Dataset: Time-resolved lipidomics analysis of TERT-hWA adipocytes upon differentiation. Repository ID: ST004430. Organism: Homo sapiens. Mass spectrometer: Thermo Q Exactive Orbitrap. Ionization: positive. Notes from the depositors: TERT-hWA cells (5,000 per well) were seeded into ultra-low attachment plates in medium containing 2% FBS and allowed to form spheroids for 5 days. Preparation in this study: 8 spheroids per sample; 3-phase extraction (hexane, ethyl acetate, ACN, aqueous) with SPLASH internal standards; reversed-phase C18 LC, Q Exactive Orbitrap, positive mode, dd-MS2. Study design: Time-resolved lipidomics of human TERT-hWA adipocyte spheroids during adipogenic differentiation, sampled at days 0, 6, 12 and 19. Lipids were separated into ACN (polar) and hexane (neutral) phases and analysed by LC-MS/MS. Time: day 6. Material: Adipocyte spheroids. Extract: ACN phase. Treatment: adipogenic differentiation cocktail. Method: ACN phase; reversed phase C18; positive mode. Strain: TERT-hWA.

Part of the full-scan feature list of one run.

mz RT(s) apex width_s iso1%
257.211 1725 5.7e4 72 -
271.153 1727 1.1e5 730 -
469.393 1727 1.0e5 674 -
368.292 1727 9.1e4 517 -
402.358 1727 6.2e4 56 -
409.918 1727 5.5e4 74 -
290.277 1727 4.8e4 13 -
303.290 1730 9.3e4 671 -
353.157 1730 8.0e4 804 -
269.074 1730 5.6e4 32 -
460.306 1730 4.7e4 29 -
362.217 1733 1.3e5 743 -
295.227 1733 1.0e5 868 -
464.293 1733 8.3e4 549 -
339.178 1733 6.5e4 114 -
257.175 1733 6.0e4 138 -
289.178 1733 5.7e4 103 -
651.867 1733 5.7e4 32 -
306.264 1735 5.6e4 29 -
364.233 1738 8.8e4 496 -
261.131 1738 7.0e4 133 -
326.254 1738 6.7e4 228 -
328.248 1738 6.6e4 130 -
374.063 1738 6.0e4 90 -
290.953 1738 5.2e4 72 -
255.196 1741 1.3e5 950 -
366.264 1743 1.3e5 571 -
646.460 1743 6.3e4 95 -
372.066 1743 5.5e4 42 -
628.194 1743 5.3e4 37 -
352.248 1746 1.3e5 714 -
479.393 1746 1.1e5 552 -
346.223 1746 9.2e4 1648 -
315.150 1746 8.8e4 605 -
425.907 1746 7.4e4 345 -
284.222 1746 6.2e4 74 -
560.423 1746 5.3e4 61 -
286.274 1746 4.4e4 13 -
327.178 1749 1.2e5 719 -
343.173 1749 9.4e4 738 -
420.260 1749 7.1e4 568 -
688.521 1749 5.6e4 53 -
316.212 1749 5.2e4 27 -
256.163 1749 5.2e4 19 -
428.130 1749 5.1e4 13 -
367.173 1751 1.0e5 772 -
276.217 1751 6.7e4 935 -
344.035 1751 5.4e4 50 -
306.191 1754 9.3e4 820 -
317.136 1754 9.0e4 972 -
283.175 1754 7.8e4 334 -
310.223 1754 7.2e4 1098 -
364.175 1754 5.4e4 58 -
371.885 1754 5.2e4 32 -
287.148 1754 5.0e4 21 -
493.894 1754 4.7e4 24 -
332.207 1756 1.4e5 539 -
344.105 1756 1.2e5 1307 -
293.196 1756 9.7e4 817 -
274.188 1756 7.7e4 459 -
538.146 1756 6.6e4 27 -
258.207 1756 5.9e4 29 -
659.514 1756 5.7e4 16 -
344.207 1756 5.3e4 27 -
281.211 1756 5.3e4 21 -
395.356 1759 1.3e5 940 -
288.181 1759 1.3e5 940 -
374.327 1759 7.2e4 462 -
268.199 1759 6.2e4 87 -
405.264 1759 5.1e4 37 -
262.165 1762 1.2e5 1087 -
257.175 1762 6.0e4 122 -
279.194 1762 5.6e4 42 -
274.882 1764 1.2e5 863 -
299.258 1764 9.2e4 767 -
477.906 1764 6.0e4 19 -
585.477 1764 6.0e4 167 -
353.194 1764 5.9e4 56 -
280.176 1764 5.4e4 24 -
309.227 1767 1.2e5 926 -
295.116 1767 1.2e5 743 -
453.398 1767 9.5e4 740 -
336.238 1767 5.3e4 24 -
387.136 1767 5.3e4 53 -
738.826 1767 4.6e4 21 -
371.101 1770 5.1e4 56 -
271.227 1772 8.0e4 581 -
330.264 1772 6.4e4 289 -
307.152 1772 5.7e4 24 -
367.210 1772 5.2e4 40 -
293.136 1775 8.2e4 802 -
493.445 1775 4.5e4 27 -
269.075 1778 5.7e4 24 -
284.331 1778 5.2e4 45 -
300.114 1778 4.6e4 13 -
301.988 1780 6.4e4 48 -
672.526 1780 6.3e4 242 -
256.155 1780 5.0e4 34 -
439.872 1780 5.0e4 21 -
719.855 1780 4.8e4 27 -
626.212 1783 6.8e4 180 -
334.295 1783 6.5e4 13 -
307.304 1783 5.3e4 32 -
476.419 1783 5.3e4 72 -
291.157 1783 4.8e4 37 -
279.180 1786 7.4e4 618 -
359.206 1786 5.3e4 56 -
311.295 1786 5.1e4 24 -
460.306 1786 5.0e4 24 -
315.253 1788 1.6e5 754 -
285.169 1788 7.4e4 767 -
272.259 1788 5.3e4 42 -
439.231 1788 5.0e4 19 -
258.207 1788 4.9e4 16 -
353.230 1791 6.0e4 188 -
362.227 1794 5.7e4 37 -
392.229 1796 6.8e4 120 -
399.250 1799 7.0e4 326 -
309.284 1799 6.7e4 313 -
304.212 1799 6.2e4 79 -
538.800 1799 6.1e4 101 -
365.194 1799 4.8e4 24 -
750.559 1802 7.9e4 698 -
456.230 1802 6.2e4 170 -
665.461 1802 6.0e4 98 -
429.319 1802 5.3e4 29 -
555.177 1804 5.5e4 34 -
428.199 1807 1.5e5 703 -
317.305 1807 9.5e4 602 -
300.181 1807 6.7e4 377 -
257.211 1807 6.5e4 43 -
285.243 1809 8.3e4 799 -
305.172 1809 6.1e4 93 -
493.894 1809 5.8e4 48 -
568.325 1809 5.5e4 21 -
507.860 1809 5.4e4 16 -
513.420 1812 9.9e4 884 -
497.425 1812 9.3e4 687 -
468.816 1812 7.5e4 541 -
252.051 1812 7.1e4 85 -
524.395 1812 6.0e4 19 -
384.347 1812 5.1e4 10 -
386.919 1812 4.9e4 24 -
284.331 1812 4.9e4 27 -
386.152 1815 1.4e5 1318 -
284.222 1815 4.4e4 19 -
316.212 1817 6.4e4 64 -
272.259 1817 6.3e4 80 -
300.114 1817 5.7e4 29 -
279.194 1817 5.7e4 64 -
646.460 1817 5.1e4 16 -
278.269 1820 7.6e4 1025 -
371.885 1820 5.2e4 32 -
585.477 1820 5.1e4 16 -
256.176 1823 8.6e4 1033 -
320.243 1823 8.2e4 642 -
554.177 1825 1.2e5 958 -
670.838 1825 8.3e4 228 -
455.314 1825 7.6e4 868 -
372.066 1825 6.3e4 66 -
462.147 1825 6.3e4 35 -
290.277 1825 4.8e4 24 -
334.295 1828 5.0e4 35 -
277.216 1828 4.6e4 24 -
273.139 1831 5.5e4 66 -
601.472 1834 6.1e4 96 -
389.112 1834 5.9e4 45 -
774.274 1834 5.8e4 48 -
306.243 1834 5.6e4 24 -
300.254 1834 5.4e4 21 -
336.238 1834 5.2e4 58 -
289.178 1834 5.1e4 69 -
658.511 1836 1.3e5 990 -
276.181 1836 7.8e4 772 -
752.792 1836 5.2e4 16 -
344.228 1839 1.3e5 1006 -
429.262 1841 1.3e5 1006 -
303.985 1841 7.4e4 337 -
524.834 1841 5.2e4 19 -
253.142 1844 1.3e5 818 -
571.462 1844 1.2e5 825 -
281.136 1844 1.0e5 640 -
402.358 1844 5.7e4 21 -
418.244 1844 5.4e4 21 -
286.907 1847 1.2e5 1063 -
351.178 1847 7.3e4 815 -
301.163 1847 7.3e4 168 -
346.032 1847 5.8e4 40 -
378.901 1847 5.2e4 16 -
281.211 1847 4.8e4 19 -
383.169 1849 9.3e4 772 -
278.132 1849 8.7e4 831 -
297.205 1849 6.2e4 48 -
563.822 1849 6.0e4 19 -
586.453 1849 5.8e4 21 -
307.152 1849 5.6e4 72 -
408.332 1849 5.2e4 37 -
295.943 1849 5.1e4 29 -
289.177 1852 6.6e4 19 -
269.074 1852 5.9e4 53 -
